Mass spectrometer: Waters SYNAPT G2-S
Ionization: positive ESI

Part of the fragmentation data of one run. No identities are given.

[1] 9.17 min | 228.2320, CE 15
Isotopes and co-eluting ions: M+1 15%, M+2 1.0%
# m/z,Intensität
202.163,34
198.128,35
191.079,37
187.075,75
149.084,50
129.047,37
115.963,50
110.082,32
109.078,100
86.941,32

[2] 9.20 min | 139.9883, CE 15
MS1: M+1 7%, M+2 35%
# m/z,Intensität
128.062,100
123.095,79
98.963,67

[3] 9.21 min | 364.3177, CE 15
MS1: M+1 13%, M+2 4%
# m/z,Intensität
247.173,56
220.101,92
187.114,100
175.979,46
160.002,44
156.980,62
139.005,46
138.058,44
136.047,37
126.051,38

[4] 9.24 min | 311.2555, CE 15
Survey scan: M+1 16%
# m/z,Intensität
311.255,100
299.178,33
289.865,28
286.353,31
275.115,41
258.101,23
156.080,36
152.071,22
134.971,29
120.152,29

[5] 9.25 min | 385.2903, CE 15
# m/z,Intensität
385.292,100
325.175,1
310.317,1
299.107,1
259.724,1
256.109,1
213.099,1
202.779,1
158.097,1
91.058,1

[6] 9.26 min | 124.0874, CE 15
# m/z,Intensität
124.089,76
81.054,71
54.178,71
50.394,100

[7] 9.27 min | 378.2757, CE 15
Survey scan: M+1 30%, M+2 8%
# m/z,Intensität
361.229,100
338.309,57
327.175,68
275.792,53
263.164,53
259.243,54
185.097,59
178.047,62
176.037,46
150.086,63

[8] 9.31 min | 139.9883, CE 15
# m/z,Intensität
129.033,82
100.958,68
72.785,100
61.939,64
51.731,79

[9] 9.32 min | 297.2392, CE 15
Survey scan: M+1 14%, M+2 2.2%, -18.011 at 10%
# m/z,Intensität
273.321,57
265.018,83
174.104,57
165.071,99
158.873,52
148.075,66
131.061,64
126.059,53
126.054,100
80.953,90

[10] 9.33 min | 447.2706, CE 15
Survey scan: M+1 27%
# m/z,Intensität
447.267,100
360.217,36
359.172,41
318.997,54
279.275,35
271.059,54
269.065,28
248.163,28
155.010,41
153.001,26

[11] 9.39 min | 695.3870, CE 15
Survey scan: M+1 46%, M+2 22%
# m/z,Intensität
695.388,100
638.321,2
638.302,4
637.304,12
637.196,1
582.246,2
581.236,7
525.172,4
337.024,3
311.295,1

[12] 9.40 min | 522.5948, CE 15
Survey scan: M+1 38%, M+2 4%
# m/z,Intensität
522.595,100
489.276,1
437.198,1
354.713,1
311.278,1
290.292,2
221.091,1
218.952,1
141.069,2
99.053,1

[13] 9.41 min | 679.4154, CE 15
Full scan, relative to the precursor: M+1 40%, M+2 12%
# m/z,Intensität
679.416,100
637.285,1
625.323,2
584.255,1
543.377,2
533.382,2
494.044,1
357.181,2
311.294,5
283.264,2

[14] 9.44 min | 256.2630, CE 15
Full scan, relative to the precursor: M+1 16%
# m/z,Intensität
256.261,100
243.169,38
208.979,79
179.087,36
172.174,45
159.094,40
147.065,47
134.089,42
116.109,42
103.095,34

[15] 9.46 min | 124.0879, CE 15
# m/z,Intensität
124.087,48
84.047,100

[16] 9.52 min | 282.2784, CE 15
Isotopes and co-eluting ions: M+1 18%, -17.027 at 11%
# m/z,Intensität
235.745,72
234.133,79
227.102,64
215.140,67
178.125,64
174.860,79
159.093,69
135.103,79
134.052,84
106.066,100

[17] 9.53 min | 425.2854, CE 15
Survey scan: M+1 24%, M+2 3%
# m/z,Intensität
425.284,100
412.315,7
384.334,9
384.326,14
356.253,12
305.244,8
305.211,11
273.111,8
237.010,8
230.966,9

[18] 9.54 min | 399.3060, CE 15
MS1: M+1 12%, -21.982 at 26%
# m/z,Intensität
399.307,100
374.377,43
283.262,93
277.160,38
268.101,40
230.955,36
223.060,35
172.941,35
145.105,31
85.016,44

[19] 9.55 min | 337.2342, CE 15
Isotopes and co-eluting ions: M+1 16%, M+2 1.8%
# m/z,Intensität
300.167,77
295.126,60
254.149,100
198.084,60
175.145,56
171.101,75
162.098,56
157.973,65
114.984,62
112.986,58

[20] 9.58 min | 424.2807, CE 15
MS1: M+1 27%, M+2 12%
# m/z,Intensität
389.856,49
315.127,45
297.094,39
294.070,55
272.149,34
244.811,57
206.066,43
161.107,29
144.959,50
96.991,100

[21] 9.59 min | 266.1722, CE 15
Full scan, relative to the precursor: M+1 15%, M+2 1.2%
# m/z,Intensität
266.170,100
228.119,59
194.104,52
188.026,50
162.102,55
158.091,54
146.049,59
129.018,66
95.089,69
85.066,73

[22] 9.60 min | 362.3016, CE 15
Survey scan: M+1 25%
# m/z,Intensität
362.303,100
322.081,24
299.085,32
280.139,35
241.956,72
239.130,26
190.085,49
117.057,28
91.054,31
87.979,25

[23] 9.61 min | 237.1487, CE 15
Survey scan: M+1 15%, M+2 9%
# m/z,Intensität
209.089,60
197.118,40
161.070,47
154.097,75
151.087,100
136.076,44
135.081,54
119.060,49
111.039,43
106.071,49

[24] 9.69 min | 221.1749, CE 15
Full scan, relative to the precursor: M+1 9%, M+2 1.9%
# m/z,Intensität
194.109,43
193.082,84
165.068,100
163.123,69
143.085,46
129.065,37
122.006,52
120.056,48
116.064,49
115.054,70

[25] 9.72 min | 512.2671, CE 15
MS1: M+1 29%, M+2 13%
# m/z,Intensität
512.267,100
496.381,15
473.215,12
437.703,15
338.705,12
310.845,32
309.277,25
281.281,14
243.118,12
184.176,11

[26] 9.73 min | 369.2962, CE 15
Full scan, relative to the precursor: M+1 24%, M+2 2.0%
# m/z,Intensität
369.295,100
312.042,13
283.267,15
259.085,11
216.138,10
204.987,13
157.104,14
154.067,10
130.066,15
79.055,17

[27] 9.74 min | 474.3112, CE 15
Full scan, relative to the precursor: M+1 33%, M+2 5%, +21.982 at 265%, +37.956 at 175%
# m/z,Intensität
472.801,26
418.705,20
418.251,28
363.191,46
362.194,37
362.182,100
306.128,51
306.119,50
250.064,48
250.058,78

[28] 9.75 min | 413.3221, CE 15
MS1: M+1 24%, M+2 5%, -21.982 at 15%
# m/z,Intensität
413.320,63
373.202,63
371.162,59
370.124,100
321.991,52
311.165,52
301.138,59
256.135,65
233.076,69
184.977,80

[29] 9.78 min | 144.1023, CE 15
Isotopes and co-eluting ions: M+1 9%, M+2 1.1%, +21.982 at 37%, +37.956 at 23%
# m/z,Intensität
144.100,100
107.063,45
103.957,59
101.038,24
98.953,22
77.039,16
68.051,24

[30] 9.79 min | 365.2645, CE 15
# m/z,Intensität
350.159,51
326.217,43
309.167,48
281.076,52
241.952,44
217.132,59
163.042,49
143.068,100
135.115,61
117.069,46

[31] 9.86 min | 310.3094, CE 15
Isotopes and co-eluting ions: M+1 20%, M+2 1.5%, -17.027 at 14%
# m/z,Intensität
269.193,52
213.113,62
195.106,55
185.082,62
181.160,57
170.944,100
161.093,95
83.055,69
77.042,86
66.023,53

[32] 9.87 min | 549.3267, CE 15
# m/z,Intensität
549.334,51
419.269,50
391.229,100
384.111,64
372.436,49
329.134,52
298.344,73
278.082,58
238.141,67
134.992,45

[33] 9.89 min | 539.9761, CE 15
# m/z,Intensität
522.396,67
389.027,90
387.952,84
340.759,65
304.998,100
303.137,88
232.809,63
200.860,96
200.836,65
184.072,75

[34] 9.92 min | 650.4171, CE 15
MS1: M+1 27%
# m/z,Intensität
650.419,100
637.470,1
615.376,2
599.625,1
592.248,2
574.069,1
496.814,1
433.195,1
298.792,1
140.118,2

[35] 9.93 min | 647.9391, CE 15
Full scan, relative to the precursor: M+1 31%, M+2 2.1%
# m/z,Intensität
639.271,46
615.386,41
614.883,100
614.386,26
614.371,45
606.892,52
606.397,52
570.366,32
395.765,27
226.753,25

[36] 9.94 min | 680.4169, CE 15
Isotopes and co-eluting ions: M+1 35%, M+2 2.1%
# m/z,Intensität
680.427,100
680.409,72
672.427,36
639.300,43
466.972,36
457.811,54
421.090,56
374.865,57
218.994,67
105.072,54

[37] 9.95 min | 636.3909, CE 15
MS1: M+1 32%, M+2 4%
# m/z,Intensität
636.398,98
636.388,100
617.348,36
597.109,27
531.951,29
313.177,28
234.809,21
199.094,23
184.868,25
87.977,22

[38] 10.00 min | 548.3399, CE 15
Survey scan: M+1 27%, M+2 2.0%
# m/z,Intensität
530.264,73
390.040,84
330.857,58
263.079,56
220.998,73
218.987,65
182.058,60
167.966,60
106.950,84
83.084,100

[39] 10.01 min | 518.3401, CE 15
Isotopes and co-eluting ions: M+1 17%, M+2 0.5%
# m/z,Intensität
518.343,100
518.334,86
375.186,64
350.427,57
308.983,59
302.047,78
300.057,68
233.810,63
200.861,73
194.969,96

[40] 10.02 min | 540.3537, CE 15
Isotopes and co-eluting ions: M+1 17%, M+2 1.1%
# m/z,Intensität
508.542,80
498.351,55
457.198,53
444.902,99
291.120,74
268.862,99
262.952,55
200.866,100
200.860,71
126.975,69

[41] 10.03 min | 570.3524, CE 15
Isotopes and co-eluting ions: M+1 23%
# m/z,Intensität
553.158,58
552.805,72
507.321,54
434.087,74
283.264,86
271.727,100
267.175,58
204.919,54
148.037,54
125.032,64

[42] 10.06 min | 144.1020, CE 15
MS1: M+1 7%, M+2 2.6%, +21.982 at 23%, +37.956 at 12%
# m/z,Intensität
144.102,100
133.084,11
132.079,24
131.062,32
105.955,80
103.957,33
103.954,50
71.050,14
62.930,19

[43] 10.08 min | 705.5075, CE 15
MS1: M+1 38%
# m/z,Intensität
705.502,100
609.260,36
480.719,35
468.859,28
466.968,21
388.911,22
279.155,22
241.143,25
233.186,21
154.918,27

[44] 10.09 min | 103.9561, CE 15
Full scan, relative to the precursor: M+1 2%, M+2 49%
# m/z,Intensität
63.895,85
63.814,100

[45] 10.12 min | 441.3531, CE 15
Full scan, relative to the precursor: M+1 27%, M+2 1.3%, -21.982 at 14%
# m/z,Intensität
441.352,100
368.239,3
328.395,2
315.153,2
309.204,2
266.975,3
241.223,2
238.729,3
238.134,2
235.102,2

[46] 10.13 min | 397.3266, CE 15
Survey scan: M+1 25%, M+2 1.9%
# m/z,Intensität
397.330,100
340.162,5
327.193,6
311.300,6
301.120,5
239.080,5
203.209,8
201.124,8
185.864,5
133.129,5

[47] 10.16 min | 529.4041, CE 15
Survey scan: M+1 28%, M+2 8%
# m/z,Intensität
529.398,100
519.065,40
503.837,40
433.306,71
403.984,53
330.167,76
325.075,48
279.154,76
234.968,55
111.027,50

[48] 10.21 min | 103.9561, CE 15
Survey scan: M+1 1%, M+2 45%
# m/z,Intensität
103.131,100

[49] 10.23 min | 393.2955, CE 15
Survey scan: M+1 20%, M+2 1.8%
# m/z,Intensität
393.293,100
375.309,28
370.232,67
348.248,29
325.073,28
263.163,37
262.962,33
233.883,27
227.065,39
67.055,41

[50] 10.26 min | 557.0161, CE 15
# m/z,Intensität
542.035,54
497.870,55
456.030,77
455.653,65
391.316,93
373.688,53
329.731,88
319.106,100
200.953,49
89.059,51

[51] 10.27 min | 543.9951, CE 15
# m/z,Intensität
531.240,58
527.454,51
447.133,64
309.126,84
275.083,53
269.014,75
225.094,55
194.970,100
181.827,47
63.036,47

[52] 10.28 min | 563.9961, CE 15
# m/z,Intensität
530.120,60
522.793,53
516.319,71
494.717,62
441.805,53
276.784,50
233.028,50
220.823,57
150.976,100
137.156,53

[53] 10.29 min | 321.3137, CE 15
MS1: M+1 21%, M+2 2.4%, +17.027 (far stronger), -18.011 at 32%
# m/z,Intensität
282.050,60
278.087,100
266.095,48
248.134,64
247.146,74
200.116,93
184.887,57
160.098,69
147.083,45
113.061,54

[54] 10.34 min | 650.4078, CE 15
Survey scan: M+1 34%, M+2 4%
# m/z,Intensität
650.405,100
621.751,2
618.809,1
505.408,1
490.549,1
470.318,1
440.219,1
393.227,1
268.113,1
98.870,2

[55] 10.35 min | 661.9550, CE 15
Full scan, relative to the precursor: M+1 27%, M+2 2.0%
# m/z,Intensität
653.444,57
629.906,80
629.397,81
629.386,100
629.254,64
628.904,78
628.890,57
620.905,96
620.403,59
527.308,60

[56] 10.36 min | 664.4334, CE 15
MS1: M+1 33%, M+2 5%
# m/z,Intensität
664.441,34
664.426,100
629.906,27
613.234,28
593.902,24
576.366,24
496.249,32
422.236,20
234.876,20
161.131,23

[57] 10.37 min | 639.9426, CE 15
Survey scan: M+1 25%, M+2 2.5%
# m/z,Intensität
607.388,29
607.377,30
606.378,100
602.097,34
599.397,23
598.392,51
576.877,28
518.144,26
369.780,23
89.062,32

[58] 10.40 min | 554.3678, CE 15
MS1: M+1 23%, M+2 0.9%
# m/z,Intensität
554.370,100
544.495,2
538.559,3
524.003,2
523.563,3
470.056,2
455.992,2
395.949,2
357.855,2
253.751,2

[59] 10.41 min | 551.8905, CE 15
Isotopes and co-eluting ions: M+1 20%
# m/z,Intensität
510.344,62
493.259,48
482.320,58
470.241,100
457.305,54
418.289,45
370.729,67
305.152,45
292.811,57
264.971,85

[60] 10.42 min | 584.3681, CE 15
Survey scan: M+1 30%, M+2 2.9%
# m/z,Intensität
542.888,35
475.080,35
470.479,34
463.255,34
346.349,53
345.155,46
322.755,100
285.241,45
200.866,33
186.918,33
